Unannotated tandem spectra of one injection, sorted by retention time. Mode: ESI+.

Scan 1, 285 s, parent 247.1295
247.1327	100
124.0867	54
166.0657	23
189.1156	23
210.1025	16
195.0772	12
148.0841	7
210.1227	4

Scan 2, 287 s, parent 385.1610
385.1566	100
344.2204	19
340.1568	16
368.1580	15
269.0773	13
367.1516	13
312.1733	12
347.1515	9
311.1380	8
241.0746	4

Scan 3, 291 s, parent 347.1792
231.1013	100
301.1793	65
189.0527	50
283.1710	33
191.0907	32
223.1086	27
311.1230	25
187.1077	24
303.1241	22
319.1834	21
149.0651	20
241.1233	20
302.1834	20
216.0770	19
205.0924	16
219.0914	13
330.1838	11
167.1042	10
229.2735	9
177.0995	5

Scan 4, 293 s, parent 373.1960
281.1975	100
310.0442	89
187.2275	58
313.1744	57
296.9982	18

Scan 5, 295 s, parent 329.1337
329.1349	100
255.1393	7
162.1084	7
251.1791	6
213.1363	6
217.0958	6
231.0628	5
205.0873	4
259.0952	3
257.0895	3
301.1796	3

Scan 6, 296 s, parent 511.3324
268.1324	100
467.3441	80
327.1610	71
223.7572	26

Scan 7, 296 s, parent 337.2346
337.2357	100
171.1143	14

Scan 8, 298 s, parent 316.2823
316.2841	100
298.2744	45
280.2601	27
263.1941	17

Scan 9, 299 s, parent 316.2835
316.2805	100
298.2644	44
298.2878	38
280.2921	27
290.0306	18
215.0997	17
283.0514	7
309.1109	4

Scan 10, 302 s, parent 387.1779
387.1797	100
325.1837	40
342.2038	15
343.1886	8
219.0599	8
354.1762	6
363.0266	6
329.2897	5

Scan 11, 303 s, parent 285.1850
285.1816	100
243.1348	46
197.1001	44
222.0743	42
270.0566	35
239.1771	28
191.1024	26
163.0717	25
211.1096	25
157.0632	22
230.1300	21
241.1272	21
159.1430	20
173.0625	19
203.0994	18
128.0641	15

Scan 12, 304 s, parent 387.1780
387.1802	100
341.1740	27
369.1736	11
343.2403	10
278.7303	10
134.1183	9

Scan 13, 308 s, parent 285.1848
285.1871	100
241.0749	23
172.1015	21
217.1429	19
191.1025	19
95.0823	18
202.7851	16
216.1100	16
189.0961	14
225.0438	13
227.1003	13
241.1212	10
260.9161	7
181.0641	5
203.1023	5

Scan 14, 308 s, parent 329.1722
329.1711	100
229.1150	22
223.1036	21
202.1317	20
173.0573	19
203.1080	18
215.1029	17
257.1822	16
241.1335	14
287.1199	14
230.1181	13
183.1163	8
123.0766	5

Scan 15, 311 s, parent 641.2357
313.1373	100
351.0840	59
313.1050	14
313.1754	6

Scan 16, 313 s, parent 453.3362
407.3363	100
161.1354	58
78.9335	57
219.1731	51
107.0852	47
342.0368	45
109.1066	40
211.1442	37
123.1207	33
183.1108	32
187.1518	30
241.1827	27
318.0348	17
161.1656	9
400.9322	7

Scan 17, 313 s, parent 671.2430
343.1479	100
351.0895	54
351.0838	46
344.1652	4
313.0556	4
344.1393	3

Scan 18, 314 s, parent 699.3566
699.3571	100
538.5212	6
689.3894	5

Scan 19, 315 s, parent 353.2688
261.2202	100
109.1032	90
270.1548	70
131.0897	66
121.1019	54
146.9013	47
193.1636	47
137.1280	39
163.1429	34
229.0729	31
230.1362	30
148.0650	24
178.2211	12

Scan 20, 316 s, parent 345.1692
345.1729	100
317.1770	13
231.1030	13
299.1593	12
275.0895	11
256.1104	9
239.1088	9
301.1810	9
271.1740	7
231.1288	5
259.1371	5
271.0998	5
211.1096	5
257.1494	5
213.0854	4
289.1815	4
189.0567	3
145.0997	3
216.0865	3
253.1649	3
200.0764	3
185.0907	3
283.1519	3
185.0555	3
215.1057	3
237.1216	3
257.1183	3
254.0830	2

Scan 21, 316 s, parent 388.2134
342.2054	100
343.2114	48
135.1208	29
302.1879	25
233.1253	18
370.2055	14
334.9014	14
230.1240	12
202.9492	12
282.1425	11
297.1841	11
167.0714	11
289.8209	10
217.0988	10
297.1464	10
212.1362	10
324.2014	9
319.1775	8
281.1450	7
255.1362	7
365.2079	6
205.0817	5

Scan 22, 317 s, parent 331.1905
331.1936	100
285.1870	66
289.1410	30
175.0715	21
267.1770	21
289.1782	20
191.0666	20
133.0682	17
210.1373	17
243.1410	16
139.1138	16
229.1239	16
215.1115	14
270.0794	13
274.0076	13
186.0710	12
199.1131	10
298.0655	8

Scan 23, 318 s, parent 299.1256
299.1246	100
201.0527	17
145.0709	11
258.2831	8

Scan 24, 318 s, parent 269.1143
173.9345	100
142.0554	96
260.3031	66
251.2045	61
171.0858	46

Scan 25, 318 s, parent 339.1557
339.1564	100
133.0659	17
215.1436	16
178.0698	15
298.1616	10
295.1621	9
250.2286	6
155.0839	4

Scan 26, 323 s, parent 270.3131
270.3117	100
236.0509	15
158.1886	12
185.0632	5

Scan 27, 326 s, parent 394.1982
353.1724	100
371.1834	15
307.1653	12
354.1711	2

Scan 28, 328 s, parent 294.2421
294.2446	100
168.1421	22
135.1072	20
107.0873	7
110.0973	7
213.1103	6

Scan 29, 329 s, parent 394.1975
353.1729	100
371.1842	18
307.1689	12
353.0241	3
353.2207	3
354.1751	2

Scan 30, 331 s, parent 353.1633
307.1634	100
309.1773	7
308.1780	5
307.0733	5
319.8278	5
177.9610	5
191.8534	5
285.1257	4
329.1238	4
318.1996	4
341.1257	4

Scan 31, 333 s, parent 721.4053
331.1881	100
285.1785	65
225.1319	25
332.1977	23
303.2018	17
304.2020	15
267.1791	13
173.0622	12
289.1371	12
391.2227	11
210.1023	11
313.1818	11
271.1615	9
276.1370	8
465.6906	6
393.2583	6
393.9721	4

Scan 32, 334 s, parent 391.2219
285.1836	100
331.1900	89
345.1680	39
215.1047	33
322.1679	33
345.6692	22
313.1685	22
336.1659	22
313.1638	20
191.1053	19
229.1214	18
267.1739	17
243.1332	15
303.1952	15
359.1528	13
278.1230	12
289.1436	12
225.1247	11
377.1589	10
330.0735	10
368.1679	10
313.6733	9
217.1207	8
336.6656	6
287.1290	6
271.1736	6
185.0953	6
269.1858	5

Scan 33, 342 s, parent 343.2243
343.2260	100
219.0949	85
237.9616	7
127.1302	7
220.1001	6
205.0906	5
325.7178	2

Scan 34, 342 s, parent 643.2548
463.2100	100
163.0415	24
341.1777	14
215.0682	14
354.0123	13
597.2707	13
253.1622	12
412.1925	11
209.0929	10
301.1940	10
315.0926	9
479.1733	7
415.7924	6
404.1918	6
346.1973	6
453.9058	5
464.8432	5
454.7702	5
468.7560	4
460.3835	4
332.8859	3
464.5432	3
625.3297	3
464.0677	3

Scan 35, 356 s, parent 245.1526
245.1504	100
175.0741	60
149.0605	44
163.0765	36
189.0926	24
161.0607	13
227.1415	10
203.1129	9
174.0047	8
171.0879	8
123.1137	7
123.0409	6
185.0982	6
227.1025	6
159.0773	5
115.0513	5
216.1209	4
127.0511	4
145.0657	4
165.1851	4
145.8929	3

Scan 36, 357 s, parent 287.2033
287.2002	100
191.1064	66
205.1218	60
217.1221	59
245.1535	52
149.0599	19
163.0752	19
175.0743	19
231.1378	9
203.1065	8
189.0907	8
165.0892	6
269.1885	5
227.1413	5
214.1337	4
202.0984	4
157.0623	3
185.0952	2
161.0608	2
179.1062	2
219.1387	2
171.0801	2
131.0468	2
123.0415	2
109.0985	1
244.1456	1
218.1254	1
177.0928	1

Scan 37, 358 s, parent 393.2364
338.1776	100
287.1985	74
267.1386	47
338.6821	36
347.1857	29
229.0630	24
217.1188	24
315.1798	23
265.0916	21
309.1080	20
370.1917	19
227.1352	18
324.6912	16
361.1736	15
231.1335	15
245.1546	15
315.6683	14
189.0874	14
226.0835	12
231.0865	12
233.1218	12
361.6787	12
239.0967	12
349.6927	12
280.1519	11
318.0448	11
326.1400	11
240.0536	10

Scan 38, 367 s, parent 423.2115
423.2144	100
307.1736	30
135.1376	12
179.0843	11
236.7694	10
251.1757	8
353.1850	8
161.1352	7
308.1607	6
159.1352	5
118.9217	5

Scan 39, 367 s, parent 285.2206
285.2176	100
175.1105	74
243.1706	41
189.1277	37
97.0992	30
187.1125	24
201.1234	22
161.0973	19
173.0950	12
178.7838	10
149.0970	9
173.0622	8
203.1472	8
215.1375	8
83.8888	7
147.0793	7
205.1241	6
146.0709	5
166.0859	5
188.9836	5
249.1508	4
262.1469	4
267.1760	4

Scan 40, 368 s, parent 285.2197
285.2239	100
175.1111	52
201.1270	25
203.1412	23
189.1263	19
147.0786	13
163.1295	11
171.0930	10
161.0920	9
173.8054	8
97.1027	8
215.1429	7
149.0942	7
133.0631	7
267.1819	6
148.0305	5
215.1050	5
267.1365	5
269.2233	4
109.0979	2

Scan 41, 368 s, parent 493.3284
493.3250	100
362.6657	16
343.2059	15
475.3101	14
173.0933	12
241.1388	4

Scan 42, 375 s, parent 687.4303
341.2056	100
369.1974	74
369.2274	27
278.7130	24
387.2089	21
307.1666	17
340.2038	16
394.9629	15
323.2134	11
341.3341	9
341.4149	4

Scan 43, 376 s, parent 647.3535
301.1408	100
302.1458	14
370.2086	14
323.1992	12
477.2934	12

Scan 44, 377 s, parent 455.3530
409.3430	100
437.3315	85
455.3555	75
241.2012	54
177.1638	49
195.1730	43
95.0867	35
233.1704	25
255.2119	24
187.1488	23
217.1189	22
169.0969	21
211.1525	19
111.0859	19
432.2670	18
261.1853	18
247.1996	17
229.1987	17
189.1612	15
201.1714	15
235.1478	15
391.3328	14
153.0872	13
135.1121	13
227.1747	10
247.1714	10
394.3036	10
163.9687	8

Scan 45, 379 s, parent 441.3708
423.3674	100
269.2231	62
233.1895	47
217.1927	42
177.1656	42
215.1823	40
205.1951	32
189.1627	32
107.0911	24
229.2197	20
147.0816	19
147.1250	19
207.1933	18
215.2131	18
143.0829	17
355.9323	17
207.1733	16
253.1864	16
381.2405	16
127.1095	16
145.0945	16
161.0946	16
220.1759	16
273.2079	16
175.1448	15
185.1335	15
205.1638	15
135.1143	15

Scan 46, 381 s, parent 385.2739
385.2786	100
283.2082	60
352.3969	27
326.2766	25
215.1490	16
282.0185	5

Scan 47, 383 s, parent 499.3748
499.3727	100
467.3471	89
121.0676	23
317.1667	23
213.1623	19
471.0518	16
326.2267	14
409.3147	13
452.2839	13
341.2429	12
336.7518	6
482.2799	5
383.2895	4

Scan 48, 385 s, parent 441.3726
423.3570	100
215.1771	83
287.2508	78
407.3923	71
161.1301	68
149.1310	57
163.1527	57
257.2263	56
133.1047	54
177.1635	54
95.0860	53
175.1503	53
261.2144	48
107.0501	47
367.3037	44
203.1785	43
411.3723	43
215.0617	40
369.3220	36
339.2296	35
216.0249	34
201.1602	30
405.3584	24
219.1273	17
393.3531	8

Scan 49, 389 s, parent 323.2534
323.2558	100
287.1902	18

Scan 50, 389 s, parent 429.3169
429.3164	100
163.0715	12
326.3379	11
367.2391	8
273.1754	7
311.2851	6

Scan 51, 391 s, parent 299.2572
95.0842	100
97.1011	34
271.1646	21
91.0529	19
210.0619	18
95.1014	17
243.1343	16
179.1640	15
203.1103	13
235.2331	13
225.1417	12
175.1448	12
179.1081	12
217.1891	12
113.1043	11
125.1337	11
253.2498	11
83.0841	10
165.0983	10
264.1268	9
217.1218	8

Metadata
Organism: Rosmarinus officinalis
Instrument: Maxis II qTOF
This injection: setting: plant zone 3; method: Maxis II qTOF; material: leaf
Data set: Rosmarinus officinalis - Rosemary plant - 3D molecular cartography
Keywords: Rosmary, 3d molecular cartography
MassIVE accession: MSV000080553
